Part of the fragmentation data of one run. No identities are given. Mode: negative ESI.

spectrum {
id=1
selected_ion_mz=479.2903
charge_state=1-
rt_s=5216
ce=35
   peak_mz        int
---------------------
   281.282        100
   197.034          2
   461.124          2
   435.390          1
   214.996          1
}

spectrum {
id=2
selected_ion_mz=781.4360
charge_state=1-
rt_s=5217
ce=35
   peak_mz        int
---------------------
   735.378        100
   771.920         32
   621.815         23
   331.200         22
   763.793         22
   713.615         21
   646.263         19
   383.126         17
   741.205         17
   704.996         15
}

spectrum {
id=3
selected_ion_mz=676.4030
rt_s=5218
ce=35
   peak_mz        int
---------------------
   215.053        100
   478.396         69
   280.238         29
   216.200         20
   629.623         19
   658.797         16
   477.720         14
   657.666         14
   659.678          9
   454.876          7
}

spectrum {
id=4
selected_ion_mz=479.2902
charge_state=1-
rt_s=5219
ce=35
   peak_mz        int
---------------------
   281.261        100
   197.056          2
   282.289          1
   461.193          1
}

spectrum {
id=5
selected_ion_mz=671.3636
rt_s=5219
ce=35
   peak_mz        int
---------------------
   653.392        100
   249.310         92
   263.229         63
   377.238         41
   624.962         37
   435.533         25
   553.279         20
   539.748         15
   410.269         14
   602.493         14
}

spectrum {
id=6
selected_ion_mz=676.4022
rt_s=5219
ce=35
   peak_mz        int
---------------------
   279.212        100
   215.215         92
   630.552         29
   478.661         16
   640.233         15
   477.919         13
   632.370          8
   629.809          6
   413.399          5
   395.327          5
}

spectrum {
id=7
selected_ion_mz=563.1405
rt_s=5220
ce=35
   peak_mz        int
---------------------
   269.022        100
   431.232         20
   280.235          4
   516.132          4
   311.199          3
   517.356          3
   443.169          3
   479.277          3
   413.170          2
   519.944          2
}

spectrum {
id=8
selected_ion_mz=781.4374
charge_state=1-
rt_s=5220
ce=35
   peak_mz        int
---------------------
   735.523        100
   753.437         99
   535.838         80
   687.647         72
   636.401         58
   743.493         55
   719.126         53
   279.111         36
   760.063         32
   291.225         31
}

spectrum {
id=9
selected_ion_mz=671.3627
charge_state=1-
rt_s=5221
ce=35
   peak_mz        int
---------------------
   249.201        100
   653.173         66
   625.780         57
   585.466         53
   343.206         49
   555.500         35
   219.187         29
   377.421         29
   461.467         26
   553.648         25
}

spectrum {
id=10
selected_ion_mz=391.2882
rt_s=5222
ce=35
   peak_mz        int
---------------------
   345.228        100
   373.233         41
   327.272         13
   374.407          6
   347.263          3
   375.431          2
   299.146          2
   355.186          2
   337.310          2
   243.195          2
}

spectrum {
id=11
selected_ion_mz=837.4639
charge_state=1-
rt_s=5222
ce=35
   peak_mz        int
---------------------
   818.740        100
   791.717         79
   790.784         73
   629.338         55
   792.614         36
   765.291         35
   725.371         34
   280.115         33
   659.483         30
   717.698         28
}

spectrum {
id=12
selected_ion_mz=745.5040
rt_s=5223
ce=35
   peak_mz        int
---------------------
   680.989        100
   279.245         63
   255.232         52
   509.556         34
   727.587         18
   722.393         18
   700.609         15
   709.528         15
   489.543         13
   701.387         13
}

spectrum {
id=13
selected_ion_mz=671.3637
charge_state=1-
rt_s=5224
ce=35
   peak_mz        int
---------------------
   249.264        100
   627.267        100
   624.914         98
   640.354         98
   653.103         77
   603.371         39
   555.222         35
   599.525         32
   625.574         30
   553.171         29
}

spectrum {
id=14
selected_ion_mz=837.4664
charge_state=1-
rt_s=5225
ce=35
   peak_mz        int
---------------------
   819.371        100
   791.525         87
   790.819         86
   657.070         39
   637.217         36
   801.740         34
   569.333         31
   601.343         28
   794.097         25
   799.029         23
}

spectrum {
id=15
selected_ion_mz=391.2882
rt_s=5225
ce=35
   peak_mz        int
---------------------
   345.262        100
   373.248         46
   337.367          8
   307.072          6
   374.380          5
   319.202          3
   243.248          3
   251.276          3
   305.036          3
   317.118          3
}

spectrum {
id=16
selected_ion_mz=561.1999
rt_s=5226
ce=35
   peak_mz        int
---------------------
   515.109        100
   477.247         11
   253.142          8
   525.339          8
   364.904          8
   333.284          7
   498.702          5
   387.288          5
   542.821          5
   249.174          4
}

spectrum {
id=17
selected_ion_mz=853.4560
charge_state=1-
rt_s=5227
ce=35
   peak_mz        int
---------------------
   807.243        100
   809.528         90
   808.706         66
   573.497         49
   734.101         47
   835.717         47
   806.236         45
   748.950         43
   767.681         41
   773.908         35
}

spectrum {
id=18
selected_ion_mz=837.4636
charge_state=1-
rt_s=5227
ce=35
   peak_mz        int
---------------------
   790.524        100
   791.565         98
   713.003         90
   818.854         68
   567.436         43
   254.168         40
   755.324         27
   513.854         26
   716.251         26
   311.176         20
}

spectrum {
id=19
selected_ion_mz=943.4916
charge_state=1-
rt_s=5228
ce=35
   peak_mz        int
---------------------
   925.529        100
   911.394         54
   683.486         43
   828.056         42
   897.308         37
   763.652         29
   889.522         29
   907.832         27
   759.549         25
   899.267         19
}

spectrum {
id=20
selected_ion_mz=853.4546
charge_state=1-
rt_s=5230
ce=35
   peak_mz        int
---------------------
   808.699        100
   810.757         82
   785.458         70
   834.675         67
   621.331         56
   755.581         50
   560.816         44
   321.054         32
   446.182         31
   260.941         26
}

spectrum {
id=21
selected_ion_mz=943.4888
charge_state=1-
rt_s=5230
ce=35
   peak_mz        int
---------------------
   924.820        100
   897.291         76
   814.149         54
   926.711         41
   941.492         38
   899.136         34
   829.412         27
   831.944         24
   619.510         21
   723.192         20
}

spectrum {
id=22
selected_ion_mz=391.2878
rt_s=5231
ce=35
   peak_mz        int
---------------------
   345.316        100
   373.379         31
   327.374         11
   299.276          7
   333.367          3
   337.329          2
   363.331          2
   347.263          2
   355.394          2
   328.878          1
}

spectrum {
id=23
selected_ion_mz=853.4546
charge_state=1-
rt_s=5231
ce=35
   peak_mz        int
---------------------
   809.487        100
   808.305         51
   704.218         31
   837.161         27
   774.486         23
   663.418         17
   295.155         16
   636.382         14
   629.411         14
   479.366         12
}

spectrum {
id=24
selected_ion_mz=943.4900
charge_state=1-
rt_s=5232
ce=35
   peak_mz        int
---------------------
   897.646        100
   896.855         75
   925.446         62
   809.140         48
   883.716         44
   927.657         29
   915.943         26
   637.461         25
   539.283         22
   911.684         21
}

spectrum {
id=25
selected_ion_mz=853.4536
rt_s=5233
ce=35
   peak_mz        int
---------------------
   687.438        100
   806.961         85
   396.964         52
   814.042         49
   719.315         48
   536.719         42
   807.749         41
   726.239         41
   835.018         40
   846.795         38
}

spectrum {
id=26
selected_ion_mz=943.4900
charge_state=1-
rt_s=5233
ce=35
   peak_mz        int
---------------------
   880.316        100
   689.992         84
   799.358         72
   898.833         71
   922.023         59
   900.779         56
   926.278         54
   903.370         49
   598.835         47
   890.517         38
}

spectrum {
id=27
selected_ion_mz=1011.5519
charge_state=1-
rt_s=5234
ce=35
   peak_mz        int
---------------------
   927.746        100
   927.036         83
   956.590         60
   937.442         53
   733.682         40
   789.073         40
   919.179         29
   954.384         27
   411.147         26
   680.733         21
}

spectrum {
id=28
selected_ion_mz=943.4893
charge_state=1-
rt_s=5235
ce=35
   peak_mz        int
---------------------
   870.529        100
   898.423         86
   685.892         54
   742.545         53
   927.036         48
   749.077         44
   932.024         42
   554.973         33
   338.356         31
   846.802         30
}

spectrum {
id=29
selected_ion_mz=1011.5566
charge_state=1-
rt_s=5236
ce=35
   peak_mz        int
---------------------
   933.266        100
   769.440         38
   823.741         34
   584.279         31
   948.416         30
   618.673         30
   919.067         22
   751.572         22
   680.903         18
   939.382         18
}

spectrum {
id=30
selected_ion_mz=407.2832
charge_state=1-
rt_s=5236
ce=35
   peak_mz        int
---------------------
   389.356        100
   343.415          4
   329.344          2
   311.043          1
}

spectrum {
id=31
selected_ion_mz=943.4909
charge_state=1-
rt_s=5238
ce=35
   peak_mz        int
---------------------
   880.697        100
   860.129         71
   898.229         45
   902.029         43
   853.553         36
   897.534         33
   843.563         31
   705.438         29
   714.065         28
   925.295         28
}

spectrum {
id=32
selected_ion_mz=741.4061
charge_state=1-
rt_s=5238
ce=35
   peak_mz        int
---------------------
   606.164        100
   505.326         81
   697.309         79
   723.332         78
   663.710         65
   695.073         55
   668.855         37
   441.285         34
   435.212         33
   695.758         31
}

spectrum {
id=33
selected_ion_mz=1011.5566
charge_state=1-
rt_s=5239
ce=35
   peak_mz        int
---------------------
   993.647        100
   930.847         97
   911.252         87
   313.374         58
   319.201         56
   587.403         54
   982.079         51
   548.742         51
   495.385         39
   466.164         38
}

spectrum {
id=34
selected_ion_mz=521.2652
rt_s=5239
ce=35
   peak_mz        int
---------------------
   433.323        100
   467.353         12
   503.515         10
   285.138          8
   502.558          6
   209.024          5
   284.164          4
   407.462          4
   311.289          4
   476.826          4
}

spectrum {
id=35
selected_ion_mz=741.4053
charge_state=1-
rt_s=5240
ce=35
   peak_mz        int
---------------------
   723.491        100
   695.182         88
   697.084         88
   505.618         82
   658.073         46
   677.134         44
   410.092         40
   483.396         33
   725.224         30
   459.394         28
}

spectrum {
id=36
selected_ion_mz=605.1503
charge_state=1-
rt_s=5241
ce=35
   peak_mz        int
---------------------
   269.085        100
   563.256         71
   545.301         27
   473.221         19
   311.140          6
   587.482          5
   443.213          5
   586.445          5
   561.066          3
   558.969          3
}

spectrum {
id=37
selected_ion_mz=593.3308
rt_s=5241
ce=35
   peak_mz        int
---------------------
   299.154        100
   547.383         86
   269.181         55
   391.218         24
   339.062         15
   284.117         15
   341.023         14
   441.027         14
   578.691         13
   576.384         12
}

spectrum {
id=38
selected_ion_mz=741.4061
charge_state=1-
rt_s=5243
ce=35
   peak_mz        int
---------------------
   695.471        100
   677.407         80
   722.796         76
   723.639         60
   697.569         44
   505.521         25
   554.152         24
   277.343         19
   513.391         17
   553.156         16
}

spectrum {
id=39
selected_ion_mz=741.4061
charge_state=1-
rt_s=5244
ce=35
   peak_mz        int
---------------------
   696.578        100
   724.456         66
   505.489         62
   644.241         56
   506.224         35
   658.151         31
   706.581         29
   467.370         29
   680.503         29
   678.156         28
}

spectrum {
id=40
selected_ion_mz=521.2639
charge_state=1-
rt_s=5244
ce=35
   peak_mz        int
---------------------
   433.352        100
   503.527         13
   502.531          8
   475.295          7
   477.181          6
   504.409          5
   235.166          5
   423.108          4
   387.334          4
   153.101          3
}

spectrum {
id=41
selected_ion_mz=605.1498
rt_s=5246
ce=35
   peak_mz        int
---------------------
   269.163        100
   563.268         79
   545.242         48
   473.228         25
   443.200          9
   311.236          6
   568.171          3
   351.404          3
   573.797          3
   307.339          3
}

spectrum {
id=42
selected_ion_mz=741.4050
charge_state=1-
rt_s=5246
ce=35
   peak_mz        int
---------------------
   277.197        100
   507.374         53
   724.757         33
   697.214         32
   403.477         23
   613.296         17
   663.580         15
   415.358         14
   725.544         14
   505.593         13
}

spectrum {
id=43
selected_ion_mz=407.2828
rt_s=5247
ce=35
   peak_mz        int
---------------------
   389.335        100
   360.938          1
   325.213          1
}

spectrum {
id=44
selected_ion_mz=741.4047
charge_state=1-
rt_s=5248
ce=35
   peak_mz        int
---------------------
   696.146        100
   723.714         68
   374.372         35
   724.643         32
   483.394         27
   546.463         25
   412.109         23
   678.642         22
   505.513         21
   514.740         20
}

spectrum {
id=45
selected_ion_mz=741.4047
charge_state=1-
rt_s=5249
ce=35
   peak_mz        int
---------------------
   507.456        100
   277.261         74
   725.391         73
   697.026         35
   465.277         26
   711.541         25
   683.383         25
   363.369         20
   659.609         19
   631.419         17
}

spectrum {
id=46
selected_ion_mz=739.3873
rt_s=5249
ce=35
   peak_mz        int
---------------------
   693.498        100
   721.396         19
   692.861          9
   631.389          9
   482.887          6
   685.472          5
   271.191          3
   723.103          3
   539.457          3
   405.356          2
}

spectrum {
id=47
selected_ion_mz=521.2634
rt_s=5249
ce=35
   peak_mz        int
---------------------
   433.380        100
   504.380         10
   503.366          8
   153.045          6
   475.362          6
   415.230          4
   421.351          4
   485.684          4
   502.470          3
   393.095          3
}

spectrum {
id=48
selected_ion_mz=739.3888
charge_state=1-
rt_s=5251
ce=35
   peak_mz        int
---------------------
   693.476        100
   694.918          6
   721.395          6
   249.199          4
   655.185          3
   503.366          3
   703.265          3
   461.071          2
   651.383          2
   630.851          2
}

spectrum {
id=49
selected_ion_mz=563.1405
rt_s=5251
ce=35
   peak_mz        int
---------------------
   269.042        100
   431.239         17
   311.141          3
   442.964          3
   391.432          3
   516.775          1
   409.380          1
   479.332          1
   293.156          1
}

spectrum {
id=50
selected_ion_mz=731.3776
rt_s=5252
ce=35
   peak_mz        int
---------------------
   713.016        100
   419.243         62
   686.883         60
   710.783         53
   635.616         52
   545.349         50
   407.413         35
   433.305         34
   339.187         34
   685.125         33
}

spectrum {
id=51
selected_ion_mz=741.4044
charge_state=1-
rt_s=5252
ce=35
   peak_mz        int
---------------------
   277.329        100
   725.515         39
   699.627         37
   697.254         31
   507.486         29
   415.458         22
   409.409         16
   255.132         16
   591.349         16
   307.121         15
}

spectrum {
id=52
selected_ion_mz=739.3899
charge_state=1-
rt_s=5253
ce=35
   peak_mz        int
---------------------
   693.456        100
   461.398          8
   721.415          7
   249.158          6
   701.442          5
   545.559          5
   674.864          4
   587.611          3
   655.490          3
   631.121          3
}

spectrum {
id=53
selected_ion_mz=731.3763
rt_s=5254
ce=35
   peak_mz        int
---------------------
   499.344        100
   713.099         24
   544.500         16
   713.728         13
   381.216         11
   475.285         11
   693.670         10
   626.820          9
   295.136          8
   453.421          7
}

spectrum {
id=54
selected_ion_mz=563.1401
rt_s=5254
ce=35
   peak_mz        int
---------------------
   269.049        100
   431.161         19
   311.173          3
   443.331          3
   545.273          2
   255.110          2
   391.251          2
   489.222          1
   544.473          1
   409.239          1
}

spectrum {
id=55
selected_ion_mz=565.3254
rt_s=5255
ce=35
   peak_mz        int
---------------------
   505.363        100
   268.970         17
   547.341         16
   270.995         10
   317.113          6
   529.108          6
   435.218          6
   433.300          6
   481.201          5
   414.243          5
}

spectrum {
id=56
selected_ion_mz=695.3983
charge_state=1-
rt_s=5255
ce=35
   peak_mz        int
---------------------
   677.439        100
   631.034         35
   652.369         28
   649.005         28
   651.107         27
   635.541         22
   395.434         20
   399.361         16
   433.429         15
   225.065         14
}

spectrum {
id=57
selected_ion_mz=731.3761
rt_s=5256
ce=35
   peak_mz        int
---------------------
   277.341        100
   499.461         51
   687.723         16
   566.800         13
   430.402         13
   685.009         13
   660.029         12
   513.072         10
   253.223         10
   601.219          9
}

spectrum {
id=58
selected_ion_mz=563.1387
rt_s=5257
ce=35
   peak_mz        int
---------------------
   269.164        100
   431.252         19
   310.966          4
   443.136          4
   391.373          2
   544.764          2
   545.382          1
   530.539          1
   499.399          1
   363.114          1
}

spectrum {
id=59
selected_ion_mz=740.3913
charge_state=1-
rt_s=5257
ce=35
   peak_mz        int
---------------------
   694.488        100
   709.398         19
   722.396         14
   461.401         12
   702.305          9
   693.862          8
   686.494          7
   638.175          5
   696.147          5
   337.900          4
}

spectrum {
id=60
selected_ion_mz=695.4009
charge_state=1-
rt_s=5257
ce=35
   peak_mz        int
---------------------
   631.107        100
   677.456         37
   649.362         28
   377.319         21
   462.420         15
   461.114         15
   277.271         14
   511.288         13
   545.156         11
   659.093         11
}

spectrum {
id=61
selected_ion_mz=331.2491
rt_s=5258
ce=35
   peak_mz        int
---------------------
   313.319        100
   285.170         44
   295.276         12
   271.283          7
   269.241          7
   251.171          6
   287.209          6
   146.849          4
   255.191          4
   274.344          4
}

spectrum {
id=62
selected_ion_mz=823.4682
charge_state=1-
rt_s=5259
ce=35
   peak_mz        int
---------------------
   585.393        100
   567.323         26
   805.468         20
   415.105         16
   804.546          8
   643.586          8
   545.258          8
   397.380          8
   661.277          7
   499.359          6
}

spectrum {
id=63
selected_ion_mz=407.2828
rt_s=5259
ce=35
   peak_mz        int
---------------------
   389.332        100
   343.376          5
   361.058          2
   310.977          1
}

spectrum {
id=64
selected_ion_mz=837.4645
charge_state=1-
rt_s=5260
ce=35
   peak_mz        int
---------------------
   791.604        100
   790.819         89
   819.136         82
   580.502         28
   713.212         23
   752.957         19
   793.212         17
   801.272         16
   553.276         14
   501.690         13
}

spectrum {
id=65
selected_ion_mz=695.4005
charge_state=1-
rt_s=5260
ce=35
   peak_mz        int
---------------------
   631.092        100
   677.160         32
   651.455         23
   633.726         17
   461.359         15
   659.155         15
   680.051         14
   649.413          9
   579.412          9
   602.509          9
}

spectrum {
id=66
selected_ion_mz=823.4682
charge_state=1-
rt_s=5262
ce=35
   peak_mz        int
---------------------
   585.385        100
   567.367         20
   643.410         10
   805.723          9
   779.081          4
   545.238          3
   489.253          3
   786.432          3
   593.424          3
   804.944          3
}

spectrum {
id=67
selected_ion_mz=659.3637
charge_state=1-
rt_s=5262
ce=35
   peak_mz        int
---------------------
   613.056        100
   615.671         21
   613.729         21
   623.463         16
   583.296         13
   575.251         10
   455.378          9
   585.064          8
   641.508          6
   642.205          6
}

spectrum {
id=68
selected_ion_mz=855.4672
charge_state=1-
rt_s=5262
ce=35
   peak_mz        int
---------------------
   808.403        100
   809.521         44
   837.187         31
   839.248         25
   830.393         21
   524.068         18
   353.312         15
   758.553         14
   507.067         12
   829.077         11
}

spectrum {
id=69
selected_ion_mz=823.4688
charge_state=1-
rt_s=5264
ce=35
   peak_mz        int
---------------------
   585.346        100
   567.316         36
   805.435         12
   643.454         10
   804.758          6
   405.202          5
   415.217          5
   489.322          4
   493.143          3
   661.423          3
}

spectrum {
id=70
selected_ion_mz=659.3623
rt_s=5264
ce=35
   peak_mz        int
---------------------
   613.052        100
   614.031         21
   623.391         18
   569.216         17
   349.173         11
   473.347         10
   631.281         10
   575.057          9
   639.266          9
   627.292          8
}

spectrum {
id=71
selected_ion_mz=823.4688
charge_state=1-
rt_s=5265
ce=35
   peak_mz        int
---------------------
   585.350        100
   586.453         36
   567.287         30
   806.640         11
   568.326         10
   397.131          6
   494.406          6
   643.629          5
   405.295          4
   424.334          4
}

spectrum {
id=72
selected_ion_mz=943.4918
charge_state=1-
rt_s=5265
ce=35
   peak_mz        int
---------------------
   825.180        100
   545.103         96
   925.230         81
   575.228         80
   868.438         71
   887.595         67
   897.836         66
   823.574         64
   783.344         59
   313.361         58
}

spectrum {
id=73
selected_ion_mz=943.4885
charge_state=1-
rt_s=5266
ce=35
   peak_mz        int
---------------------
   899.388        100
   832.775         60
   861.485         51
   827.770         36
   921.279         29
   739.210         22
   667.710         20
   395.137         13
   936.997         13
   642.503         13
}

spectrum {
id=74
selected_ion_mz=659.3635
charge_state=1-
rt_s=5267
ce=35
   peak_mz        int
---------------------
   613.300        100
   616.552         15
   587.707         15
   515.205         10
   641.781         10
   637.388          9
   583.534          6
   605.622          6
   575.310          6
   307.113          6
}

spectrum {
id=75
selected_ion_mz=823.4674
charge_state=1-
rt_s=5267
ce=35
   peak_mz        int
---------------------
   585.390        100
   586.368         40
   567.322         29
   568.415         13
   397.242         12
   643.440          9
   805.595          8
   806.571          8
   415.214          7
   405.142          6
}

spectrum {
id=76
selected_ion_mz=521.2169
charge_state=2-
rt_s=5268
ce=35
   peak_mz        int
---------------------
   433.320        100
   235.164         40
   285.228         30
   503.534         21
   502.590         20
   209.006         18
   191.097         18
   176.139         16
   467.393         10
   475.181         10
}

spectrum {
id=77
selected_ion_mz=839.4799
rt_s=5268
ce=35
   peak_mz        int
---------------------
   821.246        100
   793.748         89
   794.933         66
   543.903         63
   353.079         55
   505.464         50
   792.785         49
   557.240         44
   799.680         42
   500.458         42
}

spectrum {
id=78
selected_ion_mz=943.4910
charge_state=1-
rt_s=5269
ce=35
   peak_mz        int
---------------------
   897.186        100
   837.644         38
   646.659         35
   901.055         32
   924.417         29
   809.475         29
   639.010         29
   682.567         22
   875.618         20
   813.119         19
}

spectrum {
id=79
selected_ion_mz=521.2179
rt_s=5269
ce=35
   peak_mz        int
---------------------
   433.324        100
   235.116         60
   285.221         47
   176.049         46
   502.676         33
   503.549         33
   191.031         24
   475.295         18
   284.065         18
   477.516         17
}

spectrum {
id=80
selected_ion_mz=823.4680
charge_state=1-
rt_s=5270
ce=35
   peak_mz        int
---------------------
   585.340        100
   586.428         34
   567.378         33
   568.347         13
   805.420         10
   397.143          7
   643.599          5
   416.271          3
   415.394          3
   406.468          3
}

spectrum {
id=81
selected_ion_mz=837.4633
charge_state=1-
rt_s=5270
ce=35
   peak_mz        int
---------------------
   791.803        100
   790.731         86
   793.357         65
   819.654         41
   507.620         34
   462.171         27
   769.169         22
   677.515         19
   754.208         19
   693.009         19
}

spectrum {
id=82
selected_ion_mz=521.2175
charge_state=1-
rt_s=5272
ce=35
   peak_mz        int
---------------------
   433.377        100
   235.129         52
   285.240         46
   284.154         36
   503.723         30
   191.060         29
   270.186         17
   477.449         17
   311.250         16
   209.151         14
}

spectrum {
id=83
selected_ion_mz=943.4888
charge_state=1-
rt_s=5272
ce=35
   peak_mz        int
---------------------
   898.367        100
   926.946         68
   934.993         42
   925.231         22
   605.331         18
   794.183         18
   838.474         16
   841.559         15
   883.653         11
   522.132          9
}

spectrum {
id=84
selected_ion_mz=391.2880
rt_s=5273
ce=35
   peak_mz        int
---------------------
   345.320        100
   373.272         45
   344.705          6
   374.080          3
   337.331          3
   359.241          3
   311.352          2
   355.090          2
   282.202          2
   136.921          2
}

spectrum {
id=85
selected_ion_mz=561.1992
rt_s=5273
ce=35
   peak_mz        int
---------------------
   559.272        100
   500.701         75
   251.232         62
   493.254         51
   544.936         46
   515.452         45
   543.264         40
   206.993         39
   517.221         39
   159.066         39
}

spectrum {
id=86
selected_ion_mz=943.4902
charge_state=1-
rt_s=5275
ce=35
   peak_mz        int
---------------------
   898.423        100
   926.711         50
   681.501         38
   693.142         33
   908.176         28
   592.265         26
   705.600         23
   924.043         22
   568.679         17
   800.229         15
}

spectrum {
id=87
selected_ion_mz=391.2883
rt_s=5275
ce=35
   peak_mz        int
---------------------
   345.263        100
   373.312         46
   299.192          6
   337.114          5
   371.260          3
   374.297          3
   355.391          2
   375.406          2
   316.874          2
   289.219          2
}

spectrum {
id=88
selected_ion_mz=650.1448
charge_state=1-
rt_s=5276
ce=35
   peak_mz        int
---------------------
   606.360        100
   631.852         46
   615.426         24
   594.318         18
   477.514         15
   429.477         13
   541.474         10
   455.331         10
   450.478          9
   447.218          9
}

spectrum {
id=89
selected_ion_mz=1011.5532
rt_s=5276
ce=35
   peak_mz        int
---------------------
   897.789        100
   699.234         69
   387.320         38
   678.674         32
   945.167         31
   809.165         29
   679.626         25
   993.107         24
   967.749         24
   611.424         21
}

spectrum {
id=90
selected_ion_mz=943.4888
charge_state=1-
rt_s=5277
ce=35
   peak_mz        int
---------------------
   898.614        100
   922.103         33
   534.858         29
   926.264         26
   886.161         22
   883.554         18
   811.103         18
   634.333         18
   780.301         17
   817.252         15
}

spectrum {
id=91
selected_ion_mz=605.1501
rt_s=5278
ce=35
   peak_mz        int
---------------------
   269.052        100
   563.344         83
   545.241         33
   473.300         31
   311.272          5
   587.249          4
   561.271          4
   443.256          4
   558.535          4
   589.470          2
}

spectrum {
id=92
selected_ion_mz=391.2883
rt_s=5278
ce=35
   peak_mz        int
---------------------
   345.250        100
   373.222         43
   327.377         15
   337.261          5
   347.309          5
   374.269          4
   376.864          2
   355.193          2
   320.235          2
   302.984          1
}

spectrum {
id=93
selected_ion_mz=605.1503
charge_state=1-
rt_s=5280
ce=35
   peak_mz        int
---------------------
   269.102        100
   563.343         64
   545.296         61
   473.312         33
   311.169          7
   586.955          6
   443.161          5
   297.268          4
   558.452          3
   455.218          3
}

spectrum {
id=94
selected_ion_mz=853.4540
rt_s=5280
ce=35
   peak_mz        int
---------------------
   662.965        100
   807.393         81
   816.560         66
   790.533         61
   821.192         59
   808.550         50
   817.454         48
   767.221         48
   780.828         38
   524.366         37
}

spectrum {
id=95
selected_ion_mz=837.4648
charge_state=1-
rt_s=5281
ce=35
   peak_mz        int
---------------------
   792.339        100
   791.692         56
   820.595         46
   822.150         25
   817.900         24
   707.694         20
   794.132         20
   802.623         18
   819.276         18
   833.663         17
}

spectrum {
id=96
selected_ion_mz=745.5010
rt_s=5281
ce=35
   peak_mz        int
---------------------
   681.208        100
   279.328         51
   255.314         48
   699.465         45
   701.406         25
   509.584         23
   415.306         20
   508.755         13
   723.486         13
   505.361         10
}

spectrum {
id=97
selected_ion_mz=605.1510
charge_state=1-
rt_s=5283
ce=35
   peak_mz        int
---------------------
   269.168        100
   563.360         84
   473.312         38
   545.196         38
   311.137          7
   587.508          5
   586.630          3
   455.342          3
   558.218          2
   443.102          2
}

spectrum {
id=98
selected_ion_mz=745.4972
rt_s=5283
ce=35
   peak_mz        int
---------------------
   681.098        100
   255.300         44
   509.259         44
   279.250         39
   415.385         33
   613.096         19
   726.947         18
   727.767         18
   551.521         16
   701.303         14
}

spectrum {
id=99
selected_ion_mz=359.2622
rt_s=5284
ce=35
   peak_mz        int
---------------------
   341.377        100
   343.336          6
   327.202          1
   275.093          1
   323.033          1
}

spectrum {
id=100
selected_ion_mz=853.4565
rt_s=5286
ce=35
   peak_mz        int
---------------------
   807.262        100
   809.563         52
   808.201         51
   806.522         43
   834.471         40
   721.673         38
   493.304         28
   485.346         28
   725.963         27
   555.970         25
}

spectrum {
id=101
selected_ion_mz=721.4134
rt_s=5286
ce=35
   peak_mz        int
---------------------
   703.421        100
   484.402         25
   675.136         23
   483.424         22
   692.937         16
   593.725         15
   466.257         12
   702.399         12
   604.755         11
   509.359         11
}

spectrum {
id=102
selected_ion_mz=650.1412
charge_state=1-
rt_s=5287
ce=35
   peak_mz        int
---------------------
   606.248        100
   603.369         38
   631.386         35
   632.397         28
   613.654         27
   418.378         16
   634.037         14
   587.621         13
   466.978         12
   604.611         12
}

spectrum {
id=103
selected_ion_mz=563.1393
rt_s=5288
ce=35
   peak_mz        int
---------------------
   269.075        100
   431.271         12
   311.059          3
   443.202          2
   544.702          2
   517.066          2
   292.937          2
   315.215          1
   545.542          1
   409.254          1
}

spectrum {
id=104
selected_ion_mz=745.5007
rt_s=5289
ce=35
   peak_mz        int
---------------------
   681.103        100
   279.311         87
   255.307         65
   509.594         33
   508.903         25
   722.827         19
   523.169         17
   699.607         16
   414.773         16
   677.197         14
}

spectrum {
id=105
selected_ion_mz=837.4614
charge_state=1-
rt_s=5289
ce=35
   peak_mz        int
---------------------
   801.869        100
   792.468         78
   794.372         73
   820.756         52
   273.141         44
   777.030         43
   398.281         43
   822.060         42
   791.499         41
   718.909         41
}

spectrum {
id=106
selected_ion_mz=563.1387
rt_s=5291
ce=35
   peak_mz        int
---------------------
   269.059        100
   431.204         20
   311.185          5
   443.276          4
   545.077          3
   409.420          2
   519.025          2
   293.294          2
   517.333          1
   547.582          1
}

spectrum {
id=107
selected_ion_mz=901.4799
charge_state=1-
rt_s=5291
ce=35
   peak_mz        int
---------------------
   721.232        100
   855.062         99
   842.934         81
   882.814         70
   859.649         68
   884.111         63
   865.291         52
   838.899         44
   799.687         39
   775.458         35
}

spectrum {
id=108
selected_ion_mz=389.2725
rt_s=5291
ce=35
   peak_mz        int
---------------------
   371.329        100
   373.376         12
   372.346          6
   343.262          3
   374.300          2
   305.147          2
   362.318          2
   295.112          1
   345.081          1
}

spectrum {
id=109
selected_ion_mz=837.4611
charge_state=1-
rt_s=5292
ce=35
   peak_mz        int
---------------------
   793.189        100
   795.352         76
   645.053         71
   651.578         50
   743.470         42
   735.350         38
   820.806         36
   684.671         36
   249.097         29
   821.691         26
}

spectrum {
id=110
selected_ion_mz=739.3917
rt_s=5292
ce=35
   peak_mz        int
---------------------
   584.293        100
   711.386         97
   721.056         89
   692.943         86
   675.508         75
   677.731         51
   653.155         51
   693.724         45
   495.142         33
   703.227         33
}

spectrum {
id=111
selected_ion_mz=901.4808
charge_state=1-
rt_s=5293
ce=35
   peak_mz        int
---------------------
   789.594        100
   855.420         82
   892.148         74
   536.768         63
   883.253         53
   857.183         51
   760.417         39
   823.609         31
   816.813         30
   878.836         30
}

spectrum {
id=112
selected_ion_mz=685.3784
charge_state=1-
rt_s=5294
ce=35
   peak_mz        int
---------------------
   639.460        100
   638.771         29
   249.130         21
   667.455         13
   383.718         12
   653.396         11
   485.224         11
   581.820          9
   252.739          8
   567.594          7
}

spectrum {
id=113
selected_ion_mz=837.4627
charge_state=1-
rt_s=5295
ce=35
   peak_mz        int
---------------------
   794.426        100
   791.771         77
   820.473         59
   818.114         46
   792.666         37
   802.120         34
   823.156         29
   804.336         26
   499.348         24
   824.842         23
}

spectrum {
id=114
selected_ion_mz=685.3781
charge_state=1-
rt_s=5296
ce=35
   peak_mz        int
---------------------
   639.116        100
   249.221         33
   667.393         12
   407.137         10
   584.438          9
   337.178          6
   625.546          6
   485.307          5
   281.188          5
   269.302          4
}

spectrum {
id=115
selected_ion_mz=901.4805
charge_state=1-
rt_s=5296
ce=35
   peak_mz        int
---------------------
   855.045        100
   591.461         68
   837.167         56
   857.401         52
   609.156         48
   647.269         44
   743.486         42
   621.338         40
   897.658         35
   704.720         31
}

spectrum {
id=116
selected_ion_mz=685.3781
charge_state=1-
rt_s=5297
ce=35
   peak_mz        int
---------------------
   640.116        100
   668.328         36
   255.295         35
   625.424         26
   585.334         17
   640.731         16
   423.380         13
   403.972         10
   602.369          9
   484.851          8
}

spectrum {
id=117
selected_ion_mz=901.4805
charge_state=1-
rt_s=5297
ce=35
   peak_mz        int
---------------------
   884.731        100
   556.779         58
   858.627         47
   856.533         47
   870.595         36
   588.404         31
   522.214         27
   872.886         22
   836.874         22
   864.406         14
}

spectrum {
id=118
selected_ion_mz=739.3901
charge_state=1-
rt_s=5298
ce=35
   peak_mz        int
---------------------
   721.474        100
   631.178         62
   595.748         36
   707.548         28
   489.496         28
   681.533         26
   419.814         25
   693.052         19
   717.920         19
   527.266         18
}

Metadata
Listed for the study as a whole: Petroselinum crispum, blank sample
Mass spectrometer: LTQ-FT (Thermo Fisher Scientific)
Sample: organism: Petroselinum crispum; treatment: cultivation shelf grown, 15N labeled; tissue: shoot; cultivar: Paramount
Dataset: LC-MS analysis of parsley
